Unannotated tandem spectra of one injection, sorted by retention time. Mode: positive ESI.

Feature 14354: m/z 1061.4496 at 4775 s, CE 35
1045.576;878 1044.557;10000 1026.536;2074 1000.613;819 932.497;870 914.594;1719 896.556;1216 770.522;1958 769.570;1509 752.419;1528 751.354;729 622.400;832 621.541;659 604.450;815

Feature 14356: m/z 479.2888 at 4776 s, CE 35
461.249;10000 417.217;465 337.348;7515 263.274;562

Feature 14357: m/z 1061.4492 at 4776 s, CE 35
1043.534;10000 1042.513;5488 1025.701;1823 931.541;1230 913.492;2258 912.437;1349 895.697;1237 769.542;2566 768.508;2080 751.446;1656 750.443;1342 621.364;2003 603.360;1615 405.357;1311

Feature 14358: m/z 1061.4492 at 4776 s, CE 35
1044.548;795 1043.504;10000 1025.556;1633 931.359;1223 913.504;2233 895.439;1005 877.534;591 769.341;3022 751.531;2010 639.371;704 621.465;1511 603.467;1447 405.360;860 347.240;697

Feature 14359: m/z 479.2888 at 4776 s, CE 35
462.295;2327 461.305;10000 417.146;480 337.359;7451

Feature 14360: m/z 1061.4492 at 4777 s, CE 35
1045.672;658 1044.524;10000 1026.595;1848 1000.608;670 932.371;1216 914.566;1737 896.483;1193 770.427;2335 769.517;967 752.442;1262 751.458;659 622.384;1049 621.344;862 603.469;696

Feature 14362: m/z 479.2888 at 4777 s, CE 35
461.431;10000 460.801;2064 417.266;434 337.347;9077 263.331;603

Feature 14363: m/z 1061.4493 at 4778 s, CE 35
1043.627;10000 1042.535;5811 1025.625;1783 1024.516;1309 913.560;2054 912.599;1185 895.631;1421 769.492;2617 768.397;2178 751.424;1713 750.407;1337 621.359;1821 603.494;1213 405.304;1227

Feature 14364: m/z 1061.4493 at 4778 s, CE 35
1044.608;684 1043.525;10000 1025.543;1649 931.367;973 913.503;2095 895.476;891 877.560;621 769.365;2986 751.465;2615 639.438;643 621.332;2043 603.440;1230 475.320;595 405.369;1031

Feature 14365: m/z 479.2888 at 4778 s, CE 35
462.309;3308 461.307;10000 338.362;2399 337.359;7656

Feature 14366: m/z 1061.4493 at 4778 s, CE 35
1045.588;886 1044.514;10000 1026.551;1755 1000.559;695 932.416;936 914.560;1609 896.533;1171 770.418;1937 769.543;1440 752.552;1328 751.582;784 622.506;1376 621.391;795 604.373;905

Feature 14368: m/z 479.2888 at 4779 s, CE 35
461.231;10000 337.329;7651 263.275;475

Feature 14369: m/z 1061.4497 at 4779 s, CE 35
1043.665;10000 1042.629;6445 1025.629;1903 1024.573;1103 931.498;1210 913.573;2305 912.627;1170 769.406;2954 768.512;1483 751.562;1578 750.522;1652 621.407;1915 603.430;1740 405.395;1137

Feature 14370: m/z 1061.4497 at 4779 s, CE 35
1044.651;1371 1043.494;10000 1025.481;1605 999.561;641 931.368;994 913.448;2173 895.488;1250 877.482;604 769.440;3071 751.442;1870 639.427;682 621.397;1471 603.375;1433 405.363;670

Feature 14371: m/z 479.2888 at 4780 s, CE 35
462.358;1836 461.278;10000 417.177;512 337.375;7520 263.246;424

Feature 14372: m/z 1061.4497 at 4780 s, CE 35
1044.546;10000 1026.497;2108 1000.662;754 932.395;734 914.489;1644 896.557;1154 770.321;2316 769.419;1044 752.400;1173 751.473;808 622.441;707 621.581;751 604.393;657 405.280;680

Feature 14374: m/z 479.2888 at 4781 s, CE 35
461.237;10000 417.268;401 337.342;8062 263.286;463

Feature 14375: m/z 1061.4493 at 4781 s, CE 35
1043.587;10000 1042.726;8691 1025.628;2014 1024.622;1520 931.398;1421 913.470;2378 895.557;1615 769.438;2961 768.378;2294 751.479;2472 750.431;1737 621.379;2124 603.463;1663 405.296;1597

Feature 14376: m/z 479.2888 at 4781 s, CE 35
462.373;2747 461.306;10000 338.386;2174 337.354;7183

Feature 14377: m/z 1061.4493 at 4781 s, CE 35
1044.663;1056 1043.538;10000 1025.511;1725 931.392;1133 913.452;2141 895.541;1166 877.501;583 769.309;3223 751.385;2206 639.251;882 621.434;1749 603.402;1453 405.341;1019 347.296;660

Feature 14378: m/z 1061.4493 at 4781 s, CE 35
1045.664;619 1044.530;10000 1026.547;1831 932.446;887 914.510;1709 896.603;848 770.491;1355 769.655;1470 752.536;1298 751.440;642 622.464;804 621.402;758 604.422;679 405.310;555

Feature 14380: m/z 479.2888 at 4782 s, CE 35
461.262;10000 417.195;434 337.348;8066 263.318;462

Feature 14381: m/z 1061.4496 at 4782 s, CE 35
1043.558;10000 1042.547;5674 1025.530;1562 1024.574;1237 931.534;1083 913.508;2380 912.569;1559 895.587;1494 769.394;2410 768.383;1847 751.438;1852 621.500;1716 603.467;1111 405.357;1237

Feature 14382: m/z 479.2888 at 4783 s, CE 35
462.310;2412 461.289;10000 417.194;436 338.386;1838 337.370;7251

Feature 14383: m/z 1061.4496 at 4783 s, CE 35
1044.618;1251 1043.566;10000 1025.562;1888 999.609;715 931.387;1019 913.438;2140 895.522;1230 769.364;2886 751.435;2102 639.272;658 621.388;1731 603.289;1421 405.261;711 347.292;670

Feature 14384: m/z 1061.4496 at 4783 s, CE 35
1044.561;10000 1026.526;1620 1000.717;829 932.515;902 914.656;1545 896.629;1029 770.394;2197 769.402;1102 752.510;1487 751.382;797 622.386;1183 621.328;1068 604.468;865 405.323;663

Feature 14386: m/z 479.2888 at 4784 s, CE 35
461.232;10000 337.359;7710

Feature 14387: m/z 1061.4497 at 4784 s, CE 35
1043.534;10000 1042.518;6353 1025.609;1688 1024.490;1196 999.709;1120 913.590;2424 895.617;1189 769.367;2284 768.346;1724 751.474;2048 750.356;1075 621.452;2006 603.468;1194 405.390;1290

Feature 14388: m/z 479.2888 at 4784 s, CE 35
462.379;3716 461.308;10000 338.366;2834 337.330;8672

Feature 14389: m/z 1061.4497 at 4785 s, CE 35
1044.648;845 1043.460;10000 1025.528;1652 931.359;937 913.509;2467 895.471;1545 769.405;3037 751.406;2280 639.404;764 621.328;2087 603.275;1475 475.386;654 405.391;1064 347.104;695

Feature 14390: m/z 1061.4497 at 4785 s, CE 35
1044.585;10000 1043.946;712 1026.500;1770 1000.653;694 932.340;951 914.532;2515 896.574;1023 770.367;2073 769.385;910 752.491;1327 751.473;771 622.464;894 621.399;958 604.479;657

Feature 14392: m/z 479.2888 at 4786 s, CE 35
461.260;10000 417.221;408 337.353;7847

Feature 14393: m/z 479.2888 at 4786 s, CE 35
462.297;2949 461.338;10000 338.361;2676 337.339;7700 263.297;401

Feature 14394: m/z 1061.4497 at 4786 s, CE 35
1043.556;10000 1042.642;6392 1025.576;1949 1024.611;1498 913.630;2325 912.592;1251 895.628;1173 769.428;2542 768.546;2020 751.462;2152 750.529;1638 621.420;2191 603.416;1183 405.405;1414

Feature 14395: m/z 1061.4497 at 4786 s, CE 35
1044.684;1245 1043.505;10000 1025.554;1727 931.490;1188 913.547;1979 895.504;1281 877.671;620 769.403;2773 751.441;1989 639.388;838 621.374;1578 603.481;1375 475.346;922 405.272;761

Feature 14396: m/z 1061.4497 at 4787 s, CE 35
1044.573;10000 1026.531;1761 932.422;995 914.453;2355 896.632;981 770.456;2238 769.636;921 752.471;1121 751.628;815 640.313;688 622.403;1062 621.432;888 604.458;696 603.291;854

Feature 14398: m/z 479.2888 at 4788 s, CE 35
461.250;10000 417.264;417 263.238;506

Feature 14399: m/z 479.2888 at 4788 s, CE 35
462.308;2002 461.338;10000 417.263;446 338.384;1948 337.347;7275

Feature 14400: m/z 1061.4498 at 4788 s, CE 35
1043.629;10000 1042.571;5210 1025.660;1493 1024.636;1384 931.490;1223 913.530;2024 912.457;1025 895.536;1837 769.394;2708 768.414;1851 751.453;2019 750.366;1115 621.354;1975 603.395;1744

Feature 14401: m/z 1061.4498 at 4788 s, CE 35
1044.615;717 1043.539;10000 1025.490;1879 999.633;714 931.373;1035 913.511;2112 895.483;1171 769.452;2781 751.409;2102 639.344;897 621.473;1604 603.327;1558 405.337;814 347.215;776

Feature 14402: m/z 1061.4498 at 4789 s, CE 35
1045.602;1124 1044.545;10000 1026.620;1929 1000.602;717 932.415;757 914.694;1377 914.008;942 896.505;1223 770.470;2252 769.424;939 752.441;1088 751.393;771 622.417;1070 604.462;1086

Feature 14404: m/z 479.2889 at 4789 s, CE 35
461.311;10000 460.696;1098 417.184;561 337.344;8320 263.287;479

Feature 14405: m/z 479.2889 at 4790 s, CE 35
462.335;2864 461.314;10000 417.170;473 338.416;2137 337.367;8105

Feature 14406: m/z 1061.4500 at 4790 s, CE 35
1043.506;10000 1042.554;5371 1025.550;1866 1024.690;1238 931.461;1214 913.625;2678 912.470;1127 895.570;1384 769.436;2620 768.303;1514 751.436;2094 750.442;1604 621.479;1956 405.163;1246

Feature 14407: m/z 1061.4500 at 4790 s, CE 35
1044.550;646 1043.527;10000 1025.557;1805 999.623;787 931.396;1155 913.489;2321 895.524;1379 769.416;3066 751.465;2365 639.418;933 621.305;1895 603.364;1439 347.177;627 317.302;573

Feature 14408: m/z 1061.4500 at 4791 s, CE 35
1045.552;1047 1044.503;10000 1026.519;2288 1000.669;634 932.290;823 914.493;1700 896.486;1148 770.423;1614 769.572;1047 752.489;1261 751.520;948 622.361;1063 621.438;885 347.159;637

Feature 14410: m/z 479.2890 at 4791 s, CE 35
461.320;10000 337.324;7964

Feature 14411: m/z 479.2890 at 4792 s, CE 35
462.399;3779 461.301;10000 417.230;537 337.333;7432

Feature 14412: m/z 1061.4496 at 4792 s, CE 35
1043.600;10000 1042.555;5610 1025.591;1726 1024.672;1379 913.547;2654 895.557;1501 894.520;1016 769.531;2111 768.456;1896 751.440;1831 750.440;1016 639.232;925 621.450;1820 603.447;1509

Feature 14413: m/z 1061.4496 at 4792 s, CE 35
1044.582;1449 1043.525;10000 1025.606;1960 931.408;1392 913.502;2410 895.495;1525 877.553;643 769.444;2766 751.384;2216 639.252;911 621.358;1874 603.367;1287 405.257;1078 347.207;814

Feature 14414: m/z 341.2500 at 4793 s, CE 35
323.254;10000

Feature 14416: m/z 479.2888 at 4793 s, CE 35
461.275;10000 337.326;7700

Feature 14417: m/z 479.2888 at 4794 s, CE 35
462.332;3953 461.306;10000 417.205;460 338.364;2593 337.380;7705

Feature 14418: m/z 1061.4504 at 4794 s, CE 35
1043.570;10000 1042.497;4873 1025.661;1464 1024.479;1146 913.684;1940 912.785;1671 895.522;1282 769.429;2092 768.554;1359 751.436;1307 750.270;1698 621.459;1255 620.383;978 603.406;1185

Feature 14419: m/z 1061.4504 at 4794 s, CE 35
1044.651;1247 1043.536;10000 1025.540;1973 931.315;1131 913.520;2330 895.484;1379 769.340;2996 751.425;2024 639.335;828 621.315;1929 603.293;1368 405.394;692 347.218;548 317.205;531

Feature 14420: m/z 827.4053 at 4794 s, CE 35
809.493;10000 808.349;2399 795.648;1676 791.159;635 767.443;621 715.117;502 705.240;424 698.331;504 697.392;525 679.460;3123 661.616;494 633.466;444 531.529;1091 277.185;1162

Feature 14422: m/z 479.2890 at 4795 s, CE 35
461.314;10000 460.669;1038 417.166;426 337.376;9014 263.273;558

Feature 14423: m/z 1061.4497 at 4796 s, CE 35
1043.551;10000 1042.583;4529 1025.606;1967 1024.621;1193 913.486;3208 895.611;1055 769.492;1575 768.681;2205 751.487;2075 750.499;1588 639.404;1086 621.391;1142 603.453;1311 405.299;1270

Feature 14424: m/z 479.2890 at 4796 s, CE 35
462.412;3149 461.311;10000 417.133;560 337.377;8320

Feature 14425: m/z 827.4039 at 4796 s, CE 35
809.449;10000 808.418;2390 795.579;657 791.614;585 767.624;427 679.186;2947 647.664;462 646.719;421 531.374;493 525.491;429 499.483;513 277.095;1433

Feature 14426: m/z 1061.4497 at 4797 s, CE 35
1044.590;1676 1043.487;10000 1025.533;2166 931.301;1245 913.479;2393 895.570;1260 877.605;718 769.338;3123 751.445;2131 621.373;1525 603.494;1195 475.379;593 405.316;745 347.277;668

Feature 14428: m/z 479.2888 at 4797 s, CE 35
461.267;10000 417.205;414 337.371;8491

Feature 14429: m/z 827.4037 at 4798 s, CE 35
809.576;10000 808.550;7056 795.657;1084 791.217;815 767.336;723 733.410;564 703.372;538 697.023;853 679.605;1011 678.803;1812 531.469;807 499.174;584 277.144;1169 276.158;974

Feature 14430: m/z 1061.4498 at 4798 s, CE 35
1043.590;10000 1042.571;6143 1025.684;2128 931.448;1064 913.512;2957 895.598;1068 769.393;2197 768.481;1927 751.508;1962 750.468;1265 621.466;1921 620.320;1140 603.438;1501 405.370;1188

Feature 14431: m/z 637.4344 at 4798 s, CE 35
619.472;10000

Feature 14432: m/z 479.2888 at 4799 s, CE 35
462.331;5244 461.277;10000 417.113;580 415.349;450 406.401;582 337.372;9424

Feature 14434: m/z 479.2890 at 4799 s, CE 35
461.318;9819 460.668;1317 417.167;656 337.327;10000 263.212;476

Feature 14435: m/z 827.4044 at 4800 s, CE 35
809.406;10000 808.373;3328 795.315;568 791.300;953 679.466;1960 661.661;466 531.449;1035 277.132;427

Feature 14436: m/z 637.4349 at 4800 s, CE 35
619.506;10000

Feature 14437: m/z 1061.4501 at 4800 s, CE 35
1043.567;10000 1042.590;5229 1025.536;1910 1024.646;2048 913.577;2432 895.536;1588 769.512;4202 768.383;1674 751.557;1873 621.453;1818 620.740;1510 603.449;1425 475.326;1027 405.328;1089

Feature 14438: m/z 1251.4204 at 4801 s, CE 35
1232.371;1184 1220.172;10000 1214.879;3767 1205.539;3528 1195.709;3098 1193.556;3455 1151.697;5591 1113.719;5186 1112.790;5142 1012.927;1077 910.622;8496 890.607;2362 811.810;2444

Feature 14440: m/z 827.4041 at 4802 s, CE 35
809.513;10000 808.562;8501 795.331;1810 783.649;654 781.477;864 776.611;742 767.145;671 757.775;889 707.370;893 697.419;1141 696.802;540 679.580;3301 531.358;1005 277.074;2194

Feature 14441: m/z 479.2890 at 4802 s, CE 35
461.238;10000 417.208;573 337.358;8765 263.235;408

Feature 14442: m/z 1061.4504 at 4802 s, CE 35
1043.670;10000 1042.799;7412 1025.687;2471 999.611;1783 931.378;2079 913.654;2842 912.605;2183 895.491;1871 769.442;3367 768.403;1925 751.570;2197 621.510;2216 603.492;1594 347.174;1234

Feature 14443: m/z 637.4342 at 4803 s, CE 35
619.465;10000

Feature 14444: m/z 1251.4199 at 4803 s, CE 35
1232.947;3062 1209.499;6719 1200.213;5830 1167.996;10000 1086.080;2937 1079.954;4905 1058.821;6963 808.341;8013 737.484;7905

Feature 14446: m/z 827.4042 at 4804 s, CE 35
809.482;10000 808.468;3440 795.696;1559 794.443;591 791.622;1344 767.399;771 736.520;581 697.361;563 679.476;2314 678.371;829 557.442;728 531.575;840 277.130;1241 276.130;610

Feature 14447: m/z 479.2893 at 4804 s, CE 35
461.349;8403 460.682;1440 417.247;549 337.363;10000

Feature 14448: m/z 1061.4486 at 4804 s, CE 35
1043.617;10000 1042.609;5703 1025.578;2238 931.484;1250 913.629;2573 912.787;1458 895.635;1543 769.492;2991 768.542;1259 751.499;1873 750.565;1620 621.373;1887 603.372;1338 347.074;1328

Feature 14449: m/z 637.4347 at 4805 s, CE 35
619.693;10000 618.953;2245

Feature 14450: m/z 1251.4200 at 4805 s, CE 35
1249.771;2079 1234.788;5391 1223.830;7222 1193.032;10000 1191.135;2583 1168.076;4324 1109.238;4966 1079.439;2397 1028.410;2238 940.466;2549 871.768;5708 651.476;2347 461.414;2864

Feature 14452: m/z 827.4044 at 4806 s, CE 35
810.118;575 809.448;10000 808.479;3374 795.513;2812 791.066;1125 783.924;720 780.785;820 745.573;704 733.556;571 699.802;763 697.086;1119 679.260;2039 597.507;573 560.700;603

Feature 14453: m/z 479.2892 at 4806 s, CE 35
461.416;9912 451.325;733 433.166;401 337.341;10000 263.163;742

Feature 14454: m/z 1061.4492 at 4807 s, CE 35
1043.618;10000 1042.631;6948 1025.612;3438 1024.564;1263 931.394;1957 913.583;2299 912.451;1663 895.599;2054 769.478;3047 768.221;1609 751.509;2434 621.214;1293 603.531;1714 405.382;1334

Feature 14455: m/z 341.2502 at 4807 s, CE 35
323.352;10000

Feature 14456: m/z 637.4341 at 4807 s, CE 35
619.456;10000

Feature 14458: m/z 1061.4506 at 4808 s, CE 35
1043.461;10000 1042.411;3110 1025.552;2384 931.581;2059 913.598;2015 912.681;1300 895.479;1478 769.382;2339 768.453;1719 751.440;2107 621.544;1941 603.426;1022 475.497;894 403.474;995

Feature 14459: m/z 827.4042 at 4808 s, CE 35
809.397;10000 808.403;2094 795.632;4883 794.563;2075 791.467;1398 788.569;601 756.061;640 749.939;786 697.274;902 679.709;1255 672.613;1207 533.351;653 413.367;646 411.353;738

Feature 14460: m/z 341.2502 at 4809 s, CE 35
323.289;10000

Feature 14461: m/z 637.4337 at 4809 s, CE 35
619.576;10000 618.959;3376

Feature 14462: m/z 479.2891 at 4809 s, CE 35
461.241;10000 451.393;524

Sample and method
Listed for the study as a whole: Petroselinum crispum, blank sample
Instrument: LTQ-FT (Thermo Fisher Scientific)
Sample: treatment: cultivation shelf grown, 15N labeled; cultivar: Paramount; tissue: root; organism: Petroselinum crispum
Title: LC-MS analysis of parsley
